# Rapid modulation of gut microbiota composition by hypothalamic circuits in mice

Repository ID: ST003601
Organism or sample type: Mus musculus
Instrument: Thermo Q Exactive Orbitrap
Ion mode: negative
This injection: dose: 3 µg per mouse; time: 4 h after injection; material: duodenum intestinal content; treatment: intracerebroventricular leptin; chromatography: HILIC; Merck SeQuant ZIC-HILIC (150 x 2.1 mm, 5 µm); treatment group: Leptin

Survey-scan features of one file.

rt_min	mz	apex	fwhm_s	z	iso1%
2.60	254.0154	2.5e5	29	-	-
2.60	202.0728	2.5e5	16	-	-
2.60	378.1961	2.3e5	13	-	-
2.60	144.9247	2.2e5	26	-	-
2.60	346.1335	2.2e5	13	-	-
2.60	429.2353	2.1e5	10	-	-
2.60	172.0085	2.1e5	13	-	-
2.60	410.1679	2.1e5	16	-	-
2.60	139.0050	2.0e5	16	-	-
2.60	96.0100	2.0e5	55	-	-
2.60	767.4672	2.0e5	13	-	-
2.60	221.0307	1.9e5	23	-	-
2.60	136.9927	1.9e5	13	-	-
2.60	259.0225	1.9e5	26	-	-
2.60	441.2138	1.9e5	23	-	-
2.60	265.1478	1.8e5	26	-	-
2.60	332.1180	1.8e5	13	-	-
2.60	552.2987	1.7e5	13	-	-
2.60	284.1616	1.5e5	16	-	-
2.60	142.0521	1.5e5	26	-	-
2.60	118.9054	1.3e5	33	-	-
2.60	136.8644	1.2e5	55	-	-
2.60	404.1757	1.2e5	23	-	-
2.60	84.9437	1.2e5	16	-	-
2.60	114.0210	1.2e5	13	-	-
2.60	102.0207	1.2e5	20	-	-
2.60	384.1491	1.2e5	33	-	-
2.60	174.0241	1.2e5	16	-	-
2.60	79.9556	1.1e5	29	-	-
2.60	432.2073	1.1e5	33	-	-
2.60	496.2259	1.1e5	23	-	-
2.60	391.2705	1.0e5	33	-	-
2.60	166.0156	9.9e4	55	-	-
2.60	159.0674	9.7e4	26	-	-
2.60	72.9933	9.4e4	42	-	-
2.60	69.0095	9.3e4	16	-	-
2.60	118.0174	9.2e4	108	-	-
2.60	203.0570	8.6e4	23	-	-
2.60	237.0258	8.1e4	33	-	-
2.60	88.9886	7.6e4	39	-	-
